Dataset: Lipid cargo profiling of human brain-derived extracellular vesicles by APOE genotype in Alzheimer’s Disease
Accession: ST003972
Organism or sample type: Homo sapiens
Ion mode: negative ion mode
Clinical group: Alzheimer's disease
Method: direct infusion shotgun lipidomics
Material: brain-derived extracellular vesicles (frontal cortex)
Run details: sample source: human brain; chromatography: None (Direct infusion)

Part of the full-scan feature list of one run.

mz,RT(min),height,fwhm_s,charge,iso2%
835.535,2.90,2.0e6,5,1,17
906.636,2.90,1.8e6,5,1,14
886.847,2.90,1.7e6,15,1,-
565.440,2.90,1.6e6,57,1,32
904.621,2.90,1.3e6,5,1,-
822.581,2.90,1.1e6,5,1,-
862.656,2.90,1.0e6,5,1,-
902.641,2.90,9.5e5,5,1,-
860.640,2.90,9.3e5,5,1,25
972.837,2.90,8.4e5,5,-,-
790.554,2.90,8.4e5,5,-,-
787.534,2.90,8.1e5,5,-,-
916.657,2.90,8.1e5,5,1,16
767.567,2.90,7.9e5,5,-,-
892.620,2.90,7.7e5,5,1,-
847.647,2.90,6.8e5,5,-,-
932.652,2.90,6.1e5,5,1,-
987.844,2.90,6.0e5,15,1,-
848.639,2.90,5.1e5,2,-,-
793.601,2.90,5.0e5,5,1,-
857.520,2.90,4.9e5,5,1,20
918.636,2.90,4.7e5,5,1,-
849.644,2.90,4.6e5,5,1,-
852.845,2.90,4.6e5,27,-,-
629.548,2.90,4.4e5,2,-,-
863.567,2.90,4.4e5,5,-,-
920.652,2.90,4.3e5,5,1,24
758.536,2.90,4.2e5,5,-,-
773.535,2.90,4.2e5,5,1,39
846.551,2.90,4.1e5,5,-,-
938.835,2.90,4.1e5,5,1,-
808.551,2.90,4.0e5,5,-,-
820.855,2.90,3.5e5,27,-,-
817.581,2.90,3.4e5,5,-,-
786.853,2.90,3.4e5,27,1,-
878.605,2.90,3.3e5,5,1,-
800.546,2.90,3.3e5,5,1,-
749.535,2.90,3.2e5,5,-,-
883.536,2.90,3.1e5,5,1,-
684.589,2.90,3.1e5,15,1,-
874.656,2.90,3.1e5,5,-,-
702.517,2.90,2.9e5,5,-,-
797.567,2.90,2.7e5,5,-,-
974.834,2.90,2.6e5,5,-,-
861.551,2.90,2.6e5,5,-,-
763.554,2.90,2.6e5,5,-,-
876.671,2.90,2.6e5,2,-,-
886.609,2.90,2.5e5,5,1,-
656.577,2.90,2.5e5,5,-,-
587.501,2.90,2.4e5,5,-,-
840.578,2.90,2.4e5,5,1,-
673.265,2.90,2.4e5,5,-,-
936.940,2.90,2.4e5,14,-,-
742.541,2.90,2.4e5,5,-,-
970.943,2.90,2.3e5,5,-,-
846.641,2.90,2.2e5,5,-,-
832.552,2.90,2.2e5,5,1,-
748.524,2.90,2.2e5,5,-,-
759.520,2.90,2.0e5,6,-,-
876.626,2.90,2.0e5,5,-,-
865.656,2.90,1.9e5,5,-,-
803.565,2.90,1.8e5,5,-,-
791.544,2.90,1.8e5,2,-,-
693.472,2.90,1.8e5,5,1,-
870.949,2.90,1.8e5,27,-,-
574.479,2.90,1.8e5,2,-,-
822.530,2.90,1.8e5,5,-,-
818.534,2.90,1.8e5,5,1,-
806.548,2.90,1.7e5,5,-,-
909.552,2.90,1.7e5,5,-,-
721.504,2.90,1.7e5,5,-,-
849.663,2.90,1.7e5,9,-,-
736.507,2.90,1.7e5,5,-,-
601.500,2.90,1.7e5,6,-,-
825.580,2.90,1.6e5,5,-,-
754.540,2.90,1.6e5,5,1,-
798.553,2.90,1.6e5,2,-,-
842.594,2.90,1.5e5,5,-,-
564.331,2.90,1.5e5,6,-,-
708.439,2.90,1.4e5,5,-,-
837.584,2.90,1.4e5,5,-,-
913.583,2.90,1.4e5,5,-,-
914.641,2.90,1.4e5,5,1,-
821.632,2.90,1.3e5,5,-,-
861.663,2.90,1.3e5,2,-,-
631.545,2.90,1.3e5,2,-,-
745.504,2.90,1.3e5,5,-,-
933.656,2.96,3.1e5,3,-,-
864.571,2.96,2.9e5,3,-,-
908.643,2.96,2.2e5,3,-,-
806.547,2.96,2.0e5,3,-,-
619.418,2.96,2.0e5,3,-,-
933.538,2.96,1.7e5,3,-,-
909.552,2.96,1.6e5,3,-,-
888.569,2.96,1.6e5,4,-,-
887.612,2.96,1.6e5,3,-,-
744.520,2.96,1.5e5,3,-,-
853.581,2.96,1.4e5,3,-,-
772.552,2.96,1.4e5,2,-,-
792.556,2.96,1.3e5,3,-,-
